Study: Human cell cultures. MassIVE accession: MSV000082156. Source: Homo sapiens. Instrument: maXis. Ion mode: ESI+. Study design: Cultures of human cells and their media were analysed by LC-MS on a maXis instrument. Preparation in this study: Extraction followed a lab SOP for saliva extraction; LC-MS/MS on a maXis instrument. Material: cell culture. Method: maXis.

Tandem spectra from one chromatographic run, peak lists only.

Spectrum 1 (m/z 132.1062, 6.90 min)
data = {86.0959: 45, 102.1007: 2, 110.0156: 11, 111.0211: 5, 113.9675: 7, 116.9735: 5, 117.0047: 10, 120.0315: 12, 132.1048: 100}

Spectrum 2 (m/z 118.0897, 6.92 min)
data = {114.9607: 22, 118.0900: 100}

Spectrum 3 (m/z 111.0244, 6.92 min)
data = {88.0260: 63, 91.0110: 37, 97.0121: 47, 100.0113: 100}

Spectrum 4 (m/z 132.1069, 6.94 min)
data = {86.0993: 95, 102.0819: 6, 111.0203: 32, 112.0198: 16, 112.9716: 10, 116.9788: 13, 132.1065: 100}

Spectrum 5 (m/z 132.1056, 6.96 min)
data = {86.0994: 16, 101.0243: 2, 110.0158: 5, 111.0206: 18, 116.9641: 4, 132.1026: 100}

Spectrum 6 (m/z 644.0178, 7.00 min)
data = {180.0995: 17, 185.1387: 15, 209.0794: 15, 215.8748: 5, 313.2676: 15, 314.0677: 16, 325.7639: 12, 360.8088: 12, 506.1258: 13, 585.0648: 11, 592.5234: 26, 593.0516: 7, 606.2655: 10, 644.0089: 100}

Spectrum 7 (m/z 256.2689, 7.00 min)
data = {123.0802: 83, 125.9586: 13, 180.9546: 54, 181.1587: 100, 195.8403: 20, 215.8860: 59, 219.2025: 41, 228.8896: 47, 231.9017: 64, 233.0019: 78, 251.8613: 86}

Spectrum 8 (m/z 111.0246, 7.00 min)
data = {88.0268: 100, 98.9626: 85, 99.8528: 26, 100.0103: 20}

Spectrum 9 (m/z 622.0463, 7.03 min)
data = {225.9186: 31, 227.9071: 32, 267.9563: 50, 351.9773: 33, 373.9810: 30, 413.9821: 36, 415.9121: 30, 455.9829: 29, 476.0005: 67, 477.9882: 44, 539.9203: 34, 540.0106: 100, 541.0048: 30, 558.0067: 65}

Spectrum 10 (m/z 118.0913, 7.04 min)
data = {86.9467: 5, 118.0874: 100}

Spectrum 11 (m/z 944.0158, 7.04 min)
data = {241.9648: 66, 327.1274: 23, 377.7487: 49, 382.8055: 62, 497.3088: 85, 728.8771: 99, 749.9477: 74, 774.9166: 40, 879.5925: 100}

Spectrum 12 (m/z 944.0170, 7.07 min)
data = {197.0904: 100, 272.9234: 79, 300.8892: 81, 321.2282: 92, 324.2812: 90, 365.1106: 65, 385.8093: 74, 639.0106: 78, 674.8337: 68, 765.5204: 60, 788.8972: 94, 814.2189: 62, 872.5891: 84, 927.8620: 97}

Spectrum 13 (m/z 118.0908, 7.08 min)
data = {101.0169: 12, 107.5136: 11, 107.7994: 2, 118.0890: 100}

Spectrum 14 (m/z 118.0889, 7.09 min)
data = {117.9555: 31, 118.0877: 100}

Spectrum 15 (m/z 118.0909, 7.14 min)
data = {100.0379: 6, 118.0881: 100}

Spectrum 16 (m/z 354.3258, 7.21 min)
data = {82.0281: 12, 93.0662: 11, 95.0349: 13, 101.0402: 10, 115.0608: 13, 135.0850: 15, 173.9916: 15, 203.1480: 11, 258.8560: 11, 306.9414: 10, 313.2874: 24, 314.2890: 10, 331.3040: 100, 333.1601: 10}

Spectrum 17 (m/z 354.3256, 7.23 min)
data = {123.0326: 14, 132.0985: 15, 134.9872: 13, 203.1929: 14, 221.1113: 12, 247.2022: 12, 289.9841: 12, 296.2762: 20, 313.2941: 24, 331.3083: 100, 332.3117: 18, 350.3186: 23, 352.1384: 16, 354.3224: 51}

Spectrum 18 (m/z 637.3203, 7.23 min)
data = {131.0721: 11, 187.0229: 12, 239.0049: 11, 241.0504: 11, 337.0234: 50, 366.9149: 12, 393.0864: 16, 415.1455: 11, 525.1644: 26, 581.2585: 37, 581.3199: 13, 582.2338: 39, 634.4604: 12, 637.3192: 100}

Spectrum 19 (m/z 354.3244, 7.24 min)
data = {75.0338: 10, 94.9941: 11, 101.0431: 11, 140.1055: 16, 143.0867: 7, 183.8052: 10, 185.1016: 13, 247.0460: 9, 257.2293: 10, 297.1617: 13, 313.2920: 12, 331.2965: 100, 332.3032: 36, 337.3208: 12}

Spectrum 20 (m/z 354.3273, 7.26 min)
data = {99.0594: 25, 109.1015: 35, 113.1414: 19, 114.0671: 20, 167.1745: 23, 209.1517: 19, 233.0117: 23, 292.1248: 24, 311.2091: 19, 313.2021: 22, 315.2823: 20, 331.3011: 100, 332.3032: 22, 333.3172: 22}

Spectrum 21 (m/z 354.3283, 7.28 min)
data = {80.9517: 20, 97.0483: 25, 115.0558: 38, 139.1444: 20, 149.1042: 26, 212.8586: 20, 217.0065: 35, 273.1943: 23, 313.2931: 34, 314.3049: 20, 321.3102: 34, 330.2834: 26, 331.2987: 100, 332.3065: 53}

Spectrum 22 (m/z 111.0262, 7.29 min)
data = {91.0083: 54, 97.0062: 100, 98.0114: 50, 100.8831: 11, 109.0968: 43}

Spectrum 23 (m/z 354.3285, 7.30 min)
data = {99.0696: 61, 121.1034: 70, 147.0849: 82, 153.1604: 60, 236.9081: 58, 253.1477: 58, 308.8578: 54, 330.9290: 48, 331.2544: 75, 331.2946: 96, 331.3202: 100, 332.3192: 90, 338.3564: 67, 349.3203: 47}

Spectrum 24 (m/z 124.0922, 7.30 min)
data = {123.0904: 4, 123.9638: 11, 124.0413: 34, 124.0883: 100}

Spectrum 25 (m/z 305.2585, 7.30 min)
data = {163.1126: 100, 265.9185: 22}

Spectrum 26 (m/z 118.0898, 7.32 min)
data = {117.9574: 20, 118.0885: 100, 118.1233: 23}

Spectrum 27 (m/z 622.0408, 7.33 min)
data = {229.9152: 22, 245.9315: 26, 247.9297: 30, 269.9394: 22, 331.9494: 29, 351.9661: 34, 393.9712: 60, 413.9764: 22, 415.9664: 20, 455.9884: 53, 476.0004: 21, 477.9897: 45, 540.0027: 100, 558.0054: 24}

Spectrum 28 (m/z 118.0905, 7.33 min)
data = {118.0672: 17, 118.0885: 100}

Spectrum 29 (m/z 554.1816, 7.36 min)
data = {223.0652: 64, 225.0517: 11, 226.0525: 16, 265.0130: 14, 267.0008: 12, 268.0119: 18, 282.0464: 17, 283.0502: 20, 297.0779: 11, 355.0644: 25, 356.0598: 16, 371.0979: 100, 372.1042: 22, 429.0948: 14}

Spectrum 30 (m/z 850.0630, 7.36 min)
data = {322.9326: 11, 325.1242: 11, 349.9214: 16, 362.9429: 14, 371.1024: 11, 395.2157: 14, 446.1213: 12, 525.2266: 14, 583.9631: 21, 646.4247: 11, 774.0157: 12, 807.9910: 100, 808.0775: 28, 808.8189: 11}
